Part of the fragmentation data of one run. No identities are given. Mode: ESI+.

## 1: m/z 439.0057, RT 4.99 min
  72.0245 [140]
  149.8576 [156]
  180.9874 [1000]
  182.9837 [524]
  228.1166 [137]
  247.0638 [134]
  255.0109 [143]
  277.9576 [163]
  314.7714 [143]
  314.9127 [134]
  315.7574 [140]
  341.2322 [163]
  348.8595 [192]
  395.2057 [156]

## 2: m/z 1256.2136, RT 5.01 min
  129.9869 [328]
  273.1075 [353]
  335.2070 [451]
  338.0591 [385]
  339.1726 [312]
  412.3425 [344]
  487.7267 [320]
  748.0187 [361]
  781.7609 [369]
  786.4035 [320]
  920.3771 [353]
  943.9863 [1000]
  945.0338 [565]
  1005.3474 [312]

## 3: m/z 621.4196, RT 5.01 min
  107.9656 [510]
  128.9519 [406]
  235.0954 [438]
  249.1423 [500]
  276.1618 [562]
  304.1380 [479]
  349.1866 [417]
  391.8297 [490]
  395.4786 [573]
  491.0247 [542]
  491.8763 [531]
  610.1793 [552]
  619.4012 [1000]
  621.4248 [781]

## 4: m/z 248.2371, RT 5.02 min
  106.0629 [333]
  120.0802 [325]
  133.0891 [308]
  146.0757 [433]
  159.8176 [333]
  177.1512 [292]
  181.8863 [350]
  184.1076 [333]
  190.1520 [342]
  191.1661 [308]
  204.1721 [442]
  205.1822 [367]
  236.9452 [308]
  248.2350 [1000]

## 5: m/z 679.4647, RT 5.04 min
  226.9425 [352]
  276.2543 [305]
  304.8985 [320]
  329.1812 [312]
  413.8026 [383]
  457.1738 [344]
  521.8013 [336]
  524.8246 [359]
  529.3302 [336]
  563.0463 [328]
  599.1130 [328]
  615.2683 [383]
  661.2208 [320]
  679.4600 [1000]

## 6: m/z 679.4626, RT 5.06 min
  243.1156 [68]
  243.8735 [108]
  259.9834 [78]
  280.0586 [70]
  304.1865 [116]
  312.1458 [76]
  355.1216 [96]
  359.2632 [74]
  360.8759 [76]
  458.8266 [94]
  518.1840 [96]
  537.4160 [82]
  663.5210 [84]
  679.4596 [1000]

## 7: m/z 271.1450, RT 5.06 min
  95.0495 [479]
  105.0672 [490]
  121.8644 [542]
  132.0899 [375]
  159.0159 [1000]
  169.0795 [385]
  174.9845 [792]
  182.0850 [427]
  185.1171 [385]
  188.1073 [542]
  194.9137 [396]
  199.1347 [396]
  226.9845 [615]
  254.1851 [396]

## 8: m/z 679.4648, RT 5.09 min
  181.0578 [32]
  241.0408 [32]
  304.8222 [39]
  338.1359 [45]
  339.2971 [33]
  360.8836 [35]
  504.1129 [35]
  507.1384 [33]
  638.2944 [39]
  668.2772 [33]
  674.2902 [36]
  676.8251 [33]
  677.0892 [33]
  679.4566 [1000]

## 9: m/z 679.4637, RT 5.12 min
  133.0961 [25]
  209.1011 [37]
  275.2166 [29]
  292.9000 [33]
  336.8744 [24]
  372.8962 [34]
  423.0120 [29]
  500.0544 [26]
  527.2260 [25]
  558.0795 [31]
  594.7608 [29]
  605.4780 [28]
  666.2411 [26]
  679.4579 [1000]

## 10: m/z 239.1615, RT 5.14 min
  102.9197 [404]
  119.0878 [500]
  123.9653 [412]
  131.0835 [465]
  153.0837 [412]
  156.0764 [649]
  157.1017 [474]
  159.9209 [500]
  170.1023 [544]
  171.1027 [1000]
  184.1089 [465]
  192.0645 [386]
  194.9106 [500]
  196.1185 [395]

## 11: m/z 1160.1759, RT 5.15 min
  225.2487 [105]
  226.1517 [103]
  239.1615 [1000]
  240.1609 [216]
  363.8694 [85]
  413.2687 [90]
  595.7858 [90]
  722.1707 [134]
  815.7814 [98]
  856.8303 [105]
  943.9911 [152]
  944.0717 [103]
  964.2870 [136]
  988.3300 [100]

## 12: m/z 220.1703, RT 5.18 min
  106.0673 [440]
  107.0690 [1000]
  122.0982 [500]
  122.9613 [80]
  137.0262 [360]
  138.9622 [120]
  145.9436 [690]
  170.9691 [520]
  186.0901 [480]
  188.9575 [430]
  213.8773 [90]
  214.0753 [250]

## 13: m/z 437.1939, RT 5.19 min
  107.0122 [485]
  121.0303 [485]
  131.0479 [893]
  131.0899 [485]
  147.0474 [524]
  159.0431 [1000]
  188.0699 [689]
  209.0465 [495]
  210.1184 [515]
  249.0606 [515]
  303.1157 [543]
  341.2380 [476]
  346.8251 [543]
  395.9221 [534]

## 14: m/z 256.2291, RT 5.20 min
  95.0806 [902]
  97.9866 [656]
  105.0692 [803]
  105.9135 [639]
  115.1567 [869]
  128.0607 [623]
  140.9636 [787]
  158.0962 [787]
  171.1043 [754]
  172.1134 [951]
  187.1041 [1000]
  192.9814 [705]
  197.1148 [737]
  213.9295 [951]

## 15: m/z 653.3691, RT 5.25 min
  117.0913 [43]
  118.8467 [48]
  182.1172 [42]
  208.9513 [50]
  305.1447 [58]
  307.0675 [45]
  330.9928 [41]
  365.0698 [60]
  384.9062 [49]
  437.1891 [1000]
  438.1953 [215]
  438.9943 [43]
  439.1974 [157]
  453.6736 [42]

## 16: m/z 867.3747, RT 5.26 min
  207.7962 [41]
  310.3827 [39]
  326.2839 [39]
  353.6786 [47]
  370.9037 [45]
  406.8595 [50]
  436.6619 [42]
  437.1909 [105]
  447.8923 [47]
  452.2115 [41]
  453.1657 [1000]
  453.7751 [45]
  454.1691 [231]
  455.1657 [102]

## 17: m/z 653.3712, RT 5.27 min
  99.0850 [103]
  229.9929 [106]
  241.1642 [108]
  257.9108 [106]
  294.9471 [94]
  304.8462 [106]
  436.9572 [99]
  437.1320 [108]
  437.1908 [1000]
  438.1913 [507]
  439.2012 [139]
  440.0332 [101]
  440.1960 [127]
  604.5472 [111]

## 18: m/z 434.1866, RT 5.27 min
  98.9741 [656]
  107.0800 [672]
  107.0945 [885]
  108.0917 [705]
  120.0845 [721]
  135.0788 [935]
  172.1863 [1000]
  214.0486 [672]
  236.0696 [672]
  254.9308 [951]
  257.0262 [803]
  300.8386 [656]
  333.1217 [705]
  420.2814 [705]

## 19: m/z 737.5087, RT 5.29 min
  249.0825 [177]
  272.8968 [200]
  325.1634 [177]
  421.8501 [165]
  433.8758 [157]
  437.1942 [318]
  438.7485 [184]
  469.7628 [161]
  507.8691 [157]
  521.0377 [157]
  524.9568 [161]
  671.3214 [192]
  712.8931 [169]
  737.4999 [1000]

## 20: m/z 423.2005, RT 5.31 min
  120.0869 [245]
  136.0748 [293]
  141.9745 [287]
  164.9818 [281]
  166.1651 [258]
  201.0776 [251]
  241.0966 [287]
  258.9736 [281]
  277.1783 [270]
  283.9628 [263]
  298.0493 [258]
  339.2277 [251]
  366.4406 [270]
  423.1949 [1000]

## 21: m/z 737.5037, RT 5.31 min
  247.1639 [97]
  309.2516 [108]
  437.1858 [110]
  439.9796 [95]
  449.8160 [90]
  455.3460 [101]
  505.7859 [97]
  506.8967 [88]
  553.9731 [116]
  562.0223 [88]
  574.9208 [86]
  618.2050 [88]
  647.4189 [123]
  737.5004 [1000]

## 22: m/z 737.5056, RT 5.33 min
  159.0963 [74]
  236.8688 [74]
  278.1799 [72]
  327.1839 [57]
  404.8552 [78]
  425.9566 [82]
  429.8351 [65]
  438.2028 [57]
  468.7715 [60]
  513.0275 [60]
  554.0527 [57]
  688.5474 [57]
  705.9805 [87]
  737.5023 [1000]

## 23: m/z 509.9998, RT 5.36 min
  168.0020 [539]
  205.0797 [505]
  218.1187 [450]
  225.0396 [472]
  256.1402 [593]
  258.1223 [549]
  277.1916 [461]
  291.1620 [1000]
  312.9272 [505]
  346.8660 [648]
  357.1990 [450]
  359.9655 [583]
  364.8953 [472]
  427.1981 [472]

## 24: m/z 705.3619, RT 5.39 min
  185.0135 [138]
  220.7486 [176]
  244.1564 [152]
  249.8779 [111]
  260.9020 [123]
  291.1588 [273]
  292.1558 [126]
  301.0806 [114]
  437.1916 [1000]
  438.1912 [252]
  440.2215 [117]
  499.1689 [132]
  540.8127 [126]
  593.2714 [123]

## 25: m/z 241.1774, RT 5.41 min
  156.0803 [299]
  171.1021 [1000]
  172.1082 [162]
  182.1440 [335]
  184.1034 [263]
  190.9240 [216]
  232.8483 [228]
  239.0793 [210]

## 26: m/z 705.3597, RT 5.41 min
  107.9655 [193]
  252.1483 [177]
  291.1549 [164]
  318.9731 [156]
  349.3386 [164]
  406.0211 [256]
  437.1892 [1000]
  438.1998 [357]
  440.1963 [181]
  504.7429 [172]
  515.8936 [185]
  538.9672 [198]
  589.1526 [168]
  644.1304 [168]

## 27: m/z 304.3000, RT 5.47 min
  69.1034 [231]
  76.0209 [208]
  91.0539 [514]
  105.9094 [245]
  109.1019 [259]
  147.0492 [269]
  185.1111 [190]
  188.1483 [194]
  198.1277 [259]
  212.2352 [1000]
  241.2541 [204]
  272.0460 [241]
  290.8971 [231]
  302.2734 [199]

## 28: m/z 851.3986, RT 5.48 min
  134.9996 [159]
  144.0023 [118]
  184.1699 [118]
  275.0846 [121]
  311.0884 [127]
  337.1120 [124]
  415.8257 [182]
  437.1926 [1000]
  438.1947 [223]
  557.0551 [140]
  636.7165 [127]
  676.0126 [121]
  808.0005 [252]
  809.0018 [226]

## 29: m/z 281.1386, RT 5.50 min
  103.0502 [223]
  106.0733 [312]
  133.0669 [1000]
  142.0835 [173]
  169.0691 [173]
  184.9729 [193]
  196.0375 [213]
  200.9307 [223]
  206.9279 [277]
  224.8633 [193]
  226.0917 [252]
  233.1553 [198]
  248.1002 [228]
  260.9149 [178]

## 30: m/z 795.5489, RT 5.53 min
  124.0804 [140]
  153.0540 [161]
  281.0853 [147]
  317.1485 [133]
  385.1210 [133]
  459.1120 [157]
  521.0875 [154]
  521.5146 [154]
  527.1296 [143]
  552.7222 [143]
  574.1233 [161]
  616.8984 [140]
  632.0986 [157]
  795.5421 [1000]

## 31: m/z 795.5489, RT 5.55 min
  149.0690 [246]
  277.1449 [196]
  317.1309 [196]
  324.1520 [206]
  457.1056 [231]
  473.8829 [191]
  543.1897 [186]
  558.0322 [211]
  587.2556 [216]
  607.8505 [221]
  645.1816 [196]
  674.0314 [206]
  687.2155 [206]
  795.5534 [1000]

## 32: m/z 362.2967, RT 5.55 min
  69.8799 [565]
  102.0860 [467]
  172.1916 [361]
  207.0882 [361]
  213.0946 [369]
  215.9662 [434]
  216.0393 [385]
  268.9294 [451]
  283.2628 [951]
  284.2678 [385]
  317.1375 [410]
  319.0656 [377]
  335.1486 [1000]
  350.0274 [385]

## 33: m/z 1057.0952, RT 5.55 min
  107.9676 [346]
  252.7555 [327]
  295.2208 [500]
  323.1647 [1000]
  341.1289 [375]
  371.1723 [356]
  535.0881 [327]
  537.4296 [433]
  538.3806 [414]
  544.1458 [433]
  827.6939 [433]
  881.0252 [365]
  945.0067 [346]
  974.2069 [356]

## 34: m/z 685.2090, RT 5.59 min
  102.0873 [121]
  195.0105 [121]
  261.2203 [104]
  295.2140 [113]
  298.0386 [104]
  299.9315 [113]
  354.0946 [1000]
  354.1506 [104]
  355.0948 [287]
  356.0899 [319]
  357.1021 [145]
  374.0962 [117]
  533.3171 [115]
  540.9746 [100]

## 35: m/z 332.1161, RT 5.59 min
  123.0415 [690]
  125.1046 [361]
  133.0661 [361]
  143.0793 [361]
  149.0593 [355]
  154.0177 [1000]
  156.0089 [484]
  170.0594 [426]
  184.0879 [510]
  196.0737 [865]
  213.0775 [555]
  234.0526 [355]
  272.1870 [310]
  276.0499 [335]

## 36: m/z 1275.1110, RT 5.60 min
  107.9614 [294]
  112.1204 [375]
  283.1246 [275]
  354.0975 [1000]
  355.0802 [262]
  355.1149 [350]
  356.0975 [669]
  372.1124 [288]
  816.6620 [275]
  925.5889 [275]
  943.9896 [744]
  944.9807 [387]
  1034.7596 [256]
  1043.1449 [269]

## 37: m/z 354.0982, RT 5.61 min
  97.0451 [266]
  102.0853 [218]
  115.0304 [1000]
  141.0091 [654]
  143.0032 [223]
  152.9974 [309]
  158.0986 [319]
  159.0962 [282]
  170.0099 [234]
  181.0980 [218]
  203.0155 [245]
  282.1476 [229]
  296.2923 [234]
  297.8738 [255]

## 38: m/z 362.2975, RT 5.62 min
  102.0902 [1000]
  123.1135 [490]
  188.9135 [350]
  198.9381 [274]
  212.0964 [242]
  214.8445 [293]
  256.8860 [242]
  283.2570 [408]
  284.2656 [331]
  302.1902 [287]
  340.3159 [401]
  340.3466 [325]
  341.3334 [586]
  360.2036 [312]

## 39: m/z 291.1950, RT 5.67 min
  65.0063 [477]
  120.0978 [409]
  147.1120 [318]
  152.9556 [432]
  158.1087 [379]
  171.0835 [417]
  188.0828 [424]
  219.1358 [356]
  233.1537 [1000]
  249.1818 [735]
  249.2146 [311]
  250.1842 [318]
  250.2116 [295]
  276.1618 [341]

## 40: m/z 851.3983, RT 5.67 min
  155.0056 [234]
  169.0536 [234]
  276.0461 [273]
  288.9179 [195]
  338.8281 [254]
  388.9980 [215]
  392.3026 [200]
  419.1810 [210]
  437.1901 [1000]
  438.1982 [254]
  613.0736 [210]
  651.8018 [239]
  809.0112 [410]
  809.0527 [224]

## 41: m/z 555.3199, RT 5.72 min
  143.0509 [354]
  156.9446 [305]
  174.7925 [291]
  177.0921 [298]
  233.0870 [489]
  234.0986 [326]
  277.0061 [376]
  289.1558 [1000]
  317.1136 [362]
  319.8344 [326]
  336.0897 [362]
  349.8120 [362]
  412.6581 [461]
  418.0776 [362]

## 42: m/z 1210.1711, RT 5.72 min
  118.9706 [197]
  177.0206 [197]
  233.0786 [293]
  266.7668 [218]
  289.1533 [1000]
  290.1531 [272]
  291.1533 [176]
  307.1691 [167]
  644.7327 [218]
  818.7804 [176]
  845.2698 [201]
  892.2159 [172]
  921.5676 [243]
  943.9926 [213]

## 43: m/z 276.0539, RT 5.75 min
  62.9684 [234]
  95.0477 [209]
  109.0667 [249]
  114.0108 [214]
  123.0434 [269]
  124.0407 [219]
  154.0126 [1000]
  155.0206 [204]
  156.0129 [214]
  166.0677 [443]
  167.0801 [264]
  218.1129 [264]
  219.0546 [209]
  225.0487 [453]

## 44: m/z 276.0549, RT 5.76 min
  123.0424 [1000]
  124.0451 [430]
  124.9949 [377]
  143.0199 [351]
  147.9800 [368]
  154.0171 [675]
  156.0955 [368]
  167.0756 [421]
  185.1179 [342]
  194.8996 [324]
  216.9386 [386]
  228.1346 [333]
  229.1399 [404]
  246.1043 [447]

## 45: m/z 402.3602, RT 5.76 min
  141.1291 [323]
  149.0886 [377]
  155.0007 [369]
  159.1114 [354]
  162.9378 [323]
  163.1488 [415]
  188.9246 [331]
  208.8135 [338]
  226.1099 [315]
  283.1517 [377]
  283.2612 [1000]
  313.1808 [323]
  359.1654 [315]
  369.0399 [362]

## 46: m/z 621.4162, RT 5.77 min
  226.9528 [453]
  282.9173 [385]
  289.1482 [410]
  301.1430 [350]
  311.2009 [376]
  331.1997 [367]
  348.1833 [367]
  404.1788 [350]
  406.7799 [402]
  418.2973 [350]
  452.1154 [385]
  475.0469 [350]
  491.7000 [453]
  621.4133 [1000]

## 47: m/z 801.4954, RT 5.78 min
  182.8944 [179]
  183.0882 [187]
  303.9228 [159]
  309.9974 [207]
  340.1225 [159]
  382.1389 [175]
  448.8327 [167]
  468.9307 [154]
  472.9001 [150]
  525.3721 [163]
  537.3976 [183]
  539.2910 [150]
  648.7562 [171]
  801.5070 [1000]

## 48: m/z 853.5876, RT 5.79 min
  129.9801 [406]
  216.2472 [346]
  378.8272 [356]
  421.3230 [456]
  437.1657 [327]
  486.8391 [337]
  501.8006 [376]
  532.9864 [356]
  667.6959 [327]
  677.9648 [406]
  740.6062 [456]
  807.9984 [772]
  833.3156 [426]
  853.5814 [1000]

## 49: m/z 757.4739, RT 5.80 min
  75.1073 [301]
  91.9415 [318]
  151.1077 [318]
  262.1060 [266]
  329.9259 [272]
  334.1548 [295]
  336.9622 [231]
  443.9380 [225]
  468.8835 [324]
  495.8618 [289]
  635.7980 [231]
  642.1121 [249]
  745.0496 [249]
  757.4737 [1000]

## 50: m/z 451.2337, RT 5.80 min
  181.0365 [810]
  181.0660 [776]
  236.9148 [862]
  245.9981 [776]
  262.0867 [759]
  273.0944 [759]
  274.9527 [828]
  320.3614 [1000]
  322.8636 [793]
  327.0759 [707]
  333.2821 [793]
  357.2480 [983]
  368.1228 [707]
  430.0291 [724]

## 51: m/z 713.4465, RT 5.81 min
  57.0763 [84]
  158.9683 [88]
  184.0727 [91]
  233.1950 [130]
  255.0488 [113]
  273.1667 [86]
  391.8574 [110]
  430.0745 [102]
  463.2519 [91]
  464.2490 [113]
  479.2627 [91]
  552.8868 [91]
  689.3834 [102]
  713.4396 [1000]

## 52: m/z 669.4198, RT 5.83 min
  222.9009 [85]
  232.0959 [85]
  243.1126 [93]
  259.1177 [80]
  259.2234 [87]
  269.0407 [85]
  303.0388 [73]
  347.1626 [75]
  408.1780 [75]
  422.2307 [75]
  437.2118 [88]
  540.8270 [76]
  590.7729 [80]
  669.4157 [1000]

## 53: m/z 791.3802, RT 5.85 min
  55.9228 [71]
  271.1244 [53]
  286.8951 [53]
  301.7616 [60]
  342.1263 [58]
  361.1599 [64]
  390.8770 [58]
  407.1797 [1000]
  408.1823 [249]
  409.1835 [188]
  420.8250 [54]
  721.3420 [53]
  725.0299 [53]
  768.9861 [59]

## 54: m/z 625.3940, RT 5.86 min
  155.0661 [90]
  156.0706 [109]
  158.9960 [100]
  170.0905 [94]
  215.1073 [113]
  263.1382 [90]
  345.6512 [117]
  382.2287 [96]
  405.4563 [100]
  407.1832 [107]
  408.1983 [142]
  435.2663 [90]
  622.4488 [92]
  625.3889 [1000]

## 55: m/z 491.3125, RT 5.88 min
  97.1001 [144]
  155.0702 [160]
  200.1051 [169]
  250.0166 [160]
  256.9246 [156]
  257.1496 [1000]
  258.1500 [396]
  281.1425 [172]
  282.1680 [156]
  319.1123 [169]
  369.1012 [144]
  380.2468 [160]
  380.7326 [188]
  489.3215 [160]

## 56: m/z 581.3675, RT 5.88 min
  142.0547 [106]
  183.0938 [109]
  202.0809 [100]
  208.9056 [104]
  230.1125 [161]
  336.0095 [100]
  338.1326 [109]
  394.8459 [109]
  459.0446 [98]
  463.1691 [119]
  469.2200 [142]
  484.5016 [111]
  509.2761 [100]
  581.3628 [1000]

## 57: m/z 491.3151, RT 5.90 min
  48.9923 [600]
  127.0348 [565]
  155.0684 [1000]
  158.9231 [706]
  168.8441 [624]
  207.0569 [659]
  217.0031 [553]
  222.9276 [494]
  234.9093 [541]
  264.1303 [553]
  319.8805 [494]
  366.1624 [494]
  370.9886 [682]
  403.3268 [494]

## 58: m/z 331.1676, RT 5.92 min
  93.0326 [299]
  109.0052 [228]
  116.0620 [294]
  121.0630 [464]
  121.0997 [493]
  127.0143 [621]
  135.0805 [228]
  138.8846 [242]
  149.0923 [242]
  165.0694 [246]
  187.0179 [550]
  219.0399 [924]
  240.2693 [1000]
  243.0785 [294]

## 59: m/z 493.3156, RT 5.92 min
  155.0651 [124]
  184.0753 [115]
  214.1042 [100]
  243.1189 [115]
  243.7430 [103]
  284.8825 [110]
  375.0634 [103]
  377.8285 [103]
  383.9778 [141]
  418.4234 [112]
  439.0615 [110]
  452.0649 [108]
  461.2730 [132]
  493.3106 [1000]

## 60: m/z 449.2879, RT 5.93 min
  67.0800 [117]
  133.1030 [133]
  135.0019 [125]
  179.0868 [120]
  182.9591 [122]
  187.8700 [125]
  200.1444 [112]
  246.1354 [135]
  257.1989 [115]
  289.0567 [117]
  390.8689 [128]
  441.5298 [117]
  447.2866 [122]
  449.2844 [1000]

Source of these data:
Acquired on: maXis
Sample: extract: methanol; dose: 10 µM; run type: standard
Title: NIH Pharmacologically Active Library
